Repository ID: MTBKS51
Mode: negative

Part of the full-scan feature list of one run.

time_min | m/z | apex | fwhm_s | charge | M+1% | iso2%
11.30 | 151.874 | 8.1e0 | 6 | - | - | -
11.31 | 136.888 | 1.5e1 | 4 | - | - | -
11.31 | 162.837 | 1.7e1 | 10 | - | - | -
11.33 | 183.024 | 7.7e0 | 4 | - | - | -
11.33 | 186.843 | 3.0e0 | 4 | - | - | -
11.34 | 144.921 | 1.9e1 | 16 | - | - | -
11.34 | 162.842 | 1.6e1 | 12 | - | - | -
11.34 | 123.904 | 6.4e0 | 6 | - | - | -
11.35 | 187.979 | 9.7e0 | 3 | - | - | -
11.35 | 218.863 | 9.1e0 | 4 | - | - | -
11.35 | 168.846 | 8.7e0 | 3 | - | - | -
11.36 | 103.916 | 1.2e1 | 5 | - | - | -
11.36 | 339.196 | 8.1e0 | 4 | - | - | -
11.36 | 122.900 | 8.1e0 | 4 | - | - | -
11.36 | 179.845 | 6.2e0 | 4 | - | - | -
11.37 | 134.894 | 3.5e1 | 7 | - | - | -
11.37 | 272.793 | 1.5e1 | 10 | - | - | -
11.37 | 197.809 | 1.2e1 | 9 | - | - | -
11.37 | 113.924 | 8.4e0 | 6 | - | - | -
11.37 | 125.872 | 2.9e1 | 9 | - | - | -
11.37 | 127.869 | 1.7e1 | 9 | - | - | -
11.37 | 189.849 | 5.6e0 | 4 | - | - | -
11.38 | 653.370 | 1.5e1 | 5 | - | - | -
11.38 | 216.852 | 1.3e1 | 11 | - | - | -
11.38 | 217.871 | 8.1e0 | 4 | - | - | -
11.39 | 118.932 | 1.2e1 | 3 | - | - | -
11.39 | 157.867 | 5.1e0 | 4 | - | - | -
11.42 | 101.938 | 1.4e1 | 4 | - | - | -
11.42 | 145.927 | 1.4e1 | 2 | - | - | -
11.43 | 101.932 | 1.1e1 | 5 | - | - | -
11.44 | 183.012 | 9.1e0 | 3 | - | - | -
11.45 | 125.875 | 2.5e1 | 3 | - | - | -
11.45 | 114.937 | 1.6e1 | 8 | - | - | -
11.46 | 134.897 | 3.1e1 | 8 | - | - | -
11.48 | 144.926 | 1.9e1 | 5 | - | - | -
11.48 | 297.155 | 1.6e1 | 8 | - | - | -
11.48 | 101.928 | 9.1e0 | 3 | - | - | -
11.48 | 134.987 | 6.1e0 | 5 | - | - | -
11.49 | 123.905 | 8.1e0 | 4 | - | - | -
11.49 | 113.934 | 4.1e0 | 4 | - | - | -
11.50 | 170.833 | 1.4e1 | 7 | - | - | -
11.50 | 162.980 | 8.1e0 | 2 | - | - | -
11.51 | 160.847 | 1.8e1 | 13 | - | - | -
11.52 | 208.827 | 7.4e0 | 5 | - | - | -
11.53 | 125.933 | 1.3e1 | 4 | - | - | -
11.53 | 183.014 | 7.5e0 | 5 | - | - | -
11.55 | 134.893 | 3.0e1 | 2 | - | - | -
11.55 | 172.834 | 1.1e1 | 5 | - | - | -
11.55 | 162.990 | 1.0e1 | 4 | - | - | -
11.56 | 137.009 | 3.3e1 | 44 | - | - | -
11.56 | 297.152 | 2.0e1 | 5 | - | - | -
11.57 | 127.869 | 1.8e1 | 10 | - | - | -
11.57 | 173.874 | 1.6e1 | 8 | - | - | -
11.57 | 190.928 | 4.2e0 | 6 | - | - | -
11.58 | 199.852 | 2.4e1 | 5 | - | - | -
11.59 | 135.899 | 1.2e1 | 2 | - | - | -
11.59 | 103.925 | 8.1e0 | 3 | - | - | -
11.60 | 216.860 | 1.4e1 | 4 | - | - | -
11.61 | 206.975 | 1.3e1 | 4 | - | - | -
11.61 | 311.169 | 1.3e1 | 8 | - | - | -
11.61 | 118.995 | 7.3e0 | 7 | - | - | -
11.61 | 145.935 | 6.4e0 | 4 | - | - | -
11.62 | 188.850 | 9.1e0 | 5 | - | - | -
11.63 | 485.273 | 1.5e1 | 6 | 1 | 33 | -
11.63 | 163.861 | 8.9e0 | 5 | - | - | -
11.63 | 198.873 | 6.1e0 | 5 | - | - | -
11.64 | 138.871 | 4.1e0 | 3 | - | - | -
11.65 | 102.949 | 2.3e1 | 7 | - | - | -
11.65 | 170.838 | 1.4e1 | 4 | - | - | -
11.65 | 173.875 | 1.4e1 | 9 | - | - | -
11.66 | 117.929 | 3.9e1 | 32 | - | - | -
11.66 | 123.900 | 6.6e0 | 4 | - | - | -
11.66 | 128.925 | 4.7e0 | 5 | - | - | -
11.67 | 173.870 | 1.8e1 | 5 | - | - | -
11.67 | 153.875 | 8.1e0 | 4 | - | - | -
11.67 | 122.895 | 5.1e0 | 5 | - | - | -
11.68 | 136.890 | 1.5e1 | 7 | - | - | -
11.69 | 103.918 | 1.0e1 | 13 | - | - | -
11.69 | 168.844 | 9.1e0 | 6 | - | - | -
11.70 | 178.981 | 9.7e0 | 4 | - | - | -
11.72 | 199.855 | 2.8e1 | 10 | - | - | -
11.72 | 114.936 | 2.0e1 | 6 | - | - | -
11.72 | 217.858 | 9.9e0 | 11 | - | - | -
11.75 | 134.987 | 9.5e0 | 15 | - | - | -
11.75 | 198.865 | 7.7e0 | 5 | - | - | -
11.76 | 174.870 | 2.4e1 | 11 | - | - | -
11.76 | 134.990 | 8.3e0 | 5 | - | - | -
11.76 | 325.188 | 7.1e0 | 6 | - | - | -
11.77 | 102.947 | 2.5e1 | 4 | - | - | -
11.77 | 405.268 | 2.2e1 | 5 | - | - | -
11.77 | 141.867 | 1.0e1 | 6 | - | - | -
11.77 | 145.940 | 8.1e0 | 7 | - | - | -
11.78 | 134.896 | 3.5e1 | 12 | - | - | -
11.78 | 118.928 | 1.6e1 | 5 | - | - | -
11.78 | 187.851 | 8.5e0 | 7 | - | - | -
11.78 | 104.926 | 3.0e0 | 4 | - | - | -
11.79 | 127.869 | 1.2e1 | 5 | - | - | -
11.80 | 162.984 | 1.2e1 | 8 | - | - | -
11.81 | 125.873 | 3.1e1 | 24 | - | - | -
11.81 | 162.835 | 1.7e1 | 5 | - | - | -
11.81 | 109.935 | 3.0e0 | 4 | - | - | -
11.81 | 172.870 | 1.8e1 | 4 | - | - | -
11.82 | 102.950 | 2.3e1 | 15 | - | - | -
11.83 | 160.840 | 1.3e1 | 5 | - | - | -
11.84 | 114.934 | 1.6e1 | 12 | - | - | -
11.85 | 134.894 | 3.2e1 | 6 | - | - | -
11.85 | 112.988 | 1.0e1 | 13 | - | - | -
11.86 | 146.941 | 1.2e1 | 4 | - | - | -
11.86 | 176.860 | 1.4e1 | 3 | - | - | -
11.86 | 127.866 | 1.1e1 | 4 | - | - | -
11.86 | 325.189 | 7.1e0 | 5 | - | - | -
11.87 | 162.839 | 1.9e1 | 5 | - | - | -
11.87 | 103.923 | 8.2e0 | 5 | - | - | -
11.87 | 134.989 | 8.1e0 | 6 | - | - | -
11.87 | 153.871 | 7.7e0 | 7 | - | - | -
11.87 | 266.159 | 4.1e0 | 4 | - | - | -
11.88 | 265.150 | 3.4e1 | 4 | - | - | -
11.90 | 160.845 | 1.5e1 | 8 | - | - | -
11.90 | 141.865 | 7.1e0 | 3 | - | - | -
11.91 | 161.864 | 1.1e1 | 11 | - | - | -
11.91 | 118.991 | 9.7e0 | 4 | - | - | -
11.91 | 199.853 | 2.7e1 | 7 | - | - | -
11.92 | 125.931 | 2.5e1 | 7 | - | - | -
11.92 | 146.935 | 1.0e1 | 4 | - | - | -
11.92 | 198.863 | 6.1e0 | 8 | - | - | -
11.93 | 206.970 | 1.1e1 | 10 | - | - | -
11.94 | 311.174 | 1.0e1 | 5 | - | - | -
11.95 | 273.797 | 8.1e0 | 4 | - | - | -
11.95 | 119.920 | 3.0e0 | 4 | - | - | -
11.96 | 164.838 | 8.1e0 | 3 | - | - | -
11.97 | 127.869 | 1.5e1 | 5 | - | - | -
11.97 | 134.898 | 3.5e1 | 3 | - | - | -
11.97 | 183.020 | 9.9e0 | 6 | - | - | -
11.98 | 270.855 | 1.0e1 | 4 | - | - | -
11.98 | 178.978 | 6.1e0 | 8 | - | - | -
11.99 | 117.930 | 3.2e1 | 3 | - | - | -
11.99 | 144.922 | 1.4e1 | 6 | - | - | -
11.99 | 123.907 | 7.1e0 | 3 | - | - | -
12.01 | 101.934 | 1.4e1 | 5 | - | - | -
12.01 | 162.984 | 1.1e1 | 6 | - | - | -
12.01 | 297.154 | 8.3e0 | 4 | - | - | -
12.01 | 155.875 | 7.1e0 | 7 | - | - | -
12.01 | 208.822 | 6.1e0 | 6 | - | - | -
12.01 | 486.293 | 5.1e0 | 3 | - | - | -
12.02 | 272.792 | 1.3e1 | 6 | - | - | -
12.02 | 160.835 | 9.3e0 | 6 | - | - | -
12.02 | 170.837 | 1.4e1 | 6 | - | - | -
12.02 | 197.858 | 9.1e0 | 5 | - | - | -
12.03 | 125.877 | 2.6e1 | 12 | - | - | -
12.04 | 311.167 | 1.7e1 | 7 | - | - | -
12.05 | 485.278 | 2.0e1 | 7 | - | - | -
12.06 | 153.870 | 9.1e0 | 6 | - | - | -
12.07 | 134.987 | 1.3e1 | 5 | - | - | -
12.08 | 279.161 | 5.1e0 | 5 | - | - | -
12.08 | 125.872 | 2.4e1 | 8 | - | - | -
12.08 | 103.921 | 7.1e0 | 9 | - | - | -
12.09 | 102.950 | 2.2e1 | 4 | - | - | -
12.09 | 114.934 | 1.7e1 | 9 | - | - | -
12.09 | 172.870 | 1.1e1 | 3 | - | - | -
12.09 | 297.151 | 6.1e0 | 5 | - | - | -
12.10 | 199.851 | 2.5e1 | 5 | - | - | -
12.10 | 127.873 | 1.5e1 | 8 | - | - | -
12.10 | 160.844 | 1.3e1 | 5 | - | - | -
12.10 | 159.868 | 8.1e0 | 3 | - | - | -
12.10 | 126.930 | 6.1e0 | 6 | - | - | -
12.10 | 206.836 | 6.0e0 | 4 | - | - | -
12.12 | 200.857 | 1.4e1 | 9 | - | - | -
12.12 | 445.230 | 5.1e0 | 6 | - | - | -
12.13 | 172.834 | 1.4e1 | 6 | - | - | -
12.13 | 134.895 | 3.7e1 | 11 | - | - | -
12.13 | 405.265 | 1.6e1 | 2 | - | - | -
12.13 | 136.898 | 1.6e1 | 5 | - | - | -
12.13 | 128.929 | 6.1e0 | 6 | - | - | -
12.13 | 113.926 | 6.1e0 | 7 | - | - | -
12.14 | 206.973 | 1.5e1 | 6 | - | - | -
12.14 | 309.176 | 7.1e0 | 4 | - | - | -
12.16 | 178.871 | 6.1e0 | 3 | - | - | -
12.17 | 170.833 | 1.3e1 | 4 | - | - | -
12.17 | 122.896 | 4.1e0 | 3 | - | - | -
12.18 | 200.853 | 1.5e1 | 3 | - | - | -
12.18 | 101.939 | 8.1e0 | 7 | - | - | -
12.19 | 125.875 | 2.1e1 | 10 | - | - | -
12.19 | 172.828 | 9.1e0 | 4 | - | - | -
12.19 | 112.982 | 8.3e0 | 4 | - | - | -
12.19 | 215.863 | 8.1e0 | 5 | - | - | -
12.19 | 136.887 | 1.3e1 | 5 | - | - | -
12.19 | 162.844 | 1.2e1 | 4 | - | - | -
12.19 | 190.929 | 5.1e0 | 5 | - | - | -
12.19 | 127.946 | 4.1e0 | 6 | - | - | -
12.19 | 187.980 | 4.1e0 | 3 | - | - | -
12.21 | 189.862 | 9.1e0 | 3 | - | - | -
12.21 | 146.929 | 6.2e0 | 4 | - | - | -
12.22 | 311.169 | 2.0e1 | 3 | - | - | -
12.22 | 142.941 | 7.1e0 | 3 | - | - | -
12.22 | 141.870 | 6.9e0 | 3 | - | - | -
12.23 | 125.930 | 2.2e1 | 5 | - | - | -
12.24 | 485.281 | 1.6e1 | 4 | - | - | -
12.24 | 144.921 | 2.0e1 | 6 | - | - | -
12.24 | 162.838 | 1.3e1 | 5 | - | - | -
12.25 | 405.268 | 1.9e1 | 8 | - | - | -
